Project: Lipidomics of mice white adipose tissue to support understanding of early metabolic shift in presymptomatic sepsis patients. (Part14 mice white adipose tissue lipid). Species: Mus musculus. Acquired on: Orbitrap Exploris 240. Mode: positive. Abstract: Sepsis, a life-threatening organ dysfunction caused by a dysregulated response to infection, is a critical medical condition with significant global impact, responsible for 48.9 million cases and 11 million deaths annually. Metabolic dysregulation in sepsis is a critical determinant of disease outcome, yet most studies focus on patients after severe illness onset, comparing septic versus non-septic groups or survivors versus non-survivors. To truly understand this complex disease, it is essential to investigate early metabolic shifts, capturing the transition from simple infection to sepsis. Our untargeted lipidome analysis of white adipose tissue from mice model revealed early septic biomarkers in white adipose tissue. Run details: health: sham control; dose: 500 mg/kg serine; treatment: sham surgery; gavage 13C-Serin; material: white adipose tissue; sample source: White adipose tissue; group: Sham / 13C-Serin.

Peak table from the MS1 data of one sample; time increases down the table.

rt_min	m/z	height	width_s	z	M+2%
10.27	1072.234	3.7e6	10	1	82
10.27	591.499	1.4e6	9	1	-
10.27	611.535	6.5e5	9	-	-
10.27	1067.132	4.6e5	10	1	-
10.28	1071.218	4.4e5	7	-	-
10.28	1070.220	3.7e5	8	-	-
10.29	728.230	3.1e6	10	1	46
10.29	664.587	5.2e5	8	-	-
10.30	723.532	5.2e5	23	-	-
10.30	894.298	3.9e5	27	-	-
10.33	795.182	4.8e5	5	-	-
10.34	891.214	5.1e5	6	-	-
10.35	1132.201	7.5e5	6	1	89
10.35	775.162	4.3e5	3	-	-
10.37	760.238	2.1e6	12	1	45
10.37	1108.169	1.6e6	11	1	-
10.37	984.312	1.6e6	10	1	-
10.37	859.146	1.3e6	7	-	-
10.38	855.149	5.0e6	10	-	-
10.38	1105.172	3.9e6	9	1	51
10.38	857.148	3.5e6	10	-	-
10.38	1104.171	3.5e6	9	-	-
10.38	1160.232	2.9e6	8	1	-
10.38	890.283	2.8e6	6	1	52
10.38	802.285	2.6e6	7	-	-
10.38	744.260	2.1e6	10	1	-
10.38	982.313	1.9e6	10	-	-
10.38	848.235	9.6e5	4	1	-
10.39	876.267	4.5e6	9	1	62
10.39	860.236	2.5e6	10	-	-
10.39	803.286	2.2e6	7	1	39
10.39	954.281	1.0e6	9	1	-
10.39	727.233	9.3e5	3	-	-
10.41	858.147	2.0e6	10	-	-
10.41	928.250	1.9e6	14	-	-
10.41	267.000	5.6e5	5	-	-
10.42	746.260	1.2e6	7	-	-
10.43	856.150	3.6e6	9	-	-
10.43	839.173	2.2e6	8	1	67
10.43	983.315	1.9e6	8	-	-
10.43	509.585	1.2e6	5	-	-
10.44	861.236	2.0e6	11	-	-
10.45	203.086	5.1e6	12	-	-
10.45	285.010	3.0e6	11	-	-
10.45	508.582	1.9e6	10	-	-
10.45	300.062	1.9e6	8	-	-
10.45	684.556	1.5e6	6	-	-
10.45	503.108	1.2e6	8	-	-
10.46	371.101	2.9e6	9	1	-
10.46	999.503	1.7e6	11	-	-
10.46	301.059	1.3e6	6	-	-
10.47	268.978	5.1e6	10	-	-
10.47	1000.073	1.6e6	6	-	-
10.47	249.818	1.3e6	8	-	-
10.47	250.318	1.0e6	10	-	-
10.47	249.947	7.5e5	10	-	-
10.48	1039.316	4.8e6	11	-	-
10.48	999.465	3.4e6	9	1	-
10.48	308.026	2.2e6	10	-	-
10.48	983.265	2.2e6	10	-	-
10.48	249.577	2.2e6	10	-	-
10.48	430.089	1.9e6	7	-	-
10.48	249.826	1.6e6	12	-	-
10.48	415.037	1.6e6	10	-	-
10.48	1050.302	1.5e6	10	1	-
10.48	341.018	1.4e6	8	-	-
10.48	227.449	1.4e6	11	-	-
10.48	702.214	1.3e6	38	-	-
10.48	790.537	1.2e6	11	-	-
10.48	283.031	9.6e5	11	-	-
10.48	1049.301	9.4e5	10	-	-
10.49	999.114	4.0e6	10	1	-
10.49	429.089	2.6e6	10	-	-
10.49	250.076	1.7e6	12	2	-
10.49	227.022	1.6e6	8	-	-
10.49	250.325	1.3e6	10	-	-
10.51	744.553	6.0e6	12	1	17
10.51	1025.301	4.6e6	9	-	-
10.51	1012.304	3.1e6	9	1	75
10.51	225.043	2.4e6	9	-	-
10.51	967.251	2.4e6	12	-	-
10.51	1024.304	2.3e6	8	-	-
10.52	203.081	2.4e6	11	-	-
10.52	250.068	1.3e6	11	-	-
10.52	344.976	9.8e5	4	-	-
10.53	1060.349	3.2e6	12	1	-
10.53	764.573	2.4e6	13	1	-
10.53	445.120	2.1e6	11	-	-
10.53	281.051	1.4e6	10	-	-
10.53	750.559	1.3e6	9	1	-
10.53	1025.219	8.4e5	5	-	-
10.54	708.512	5.8e6	10	-	-
10.54	966.251	3.5e6	10	-	-
10.54	722.529	2.6e6	10	1	-
10.54	706.496	1.1e6	5	-	-
10.56	665.460	1.4e6	9	-	-
10.56	701.410	1.0e6	7	1	-
10.56	554.176	6.4e5	29	-	-
10.56	630.192	6.1e5	5	-	-
10.57	709.515	2.4e6	12	-	-
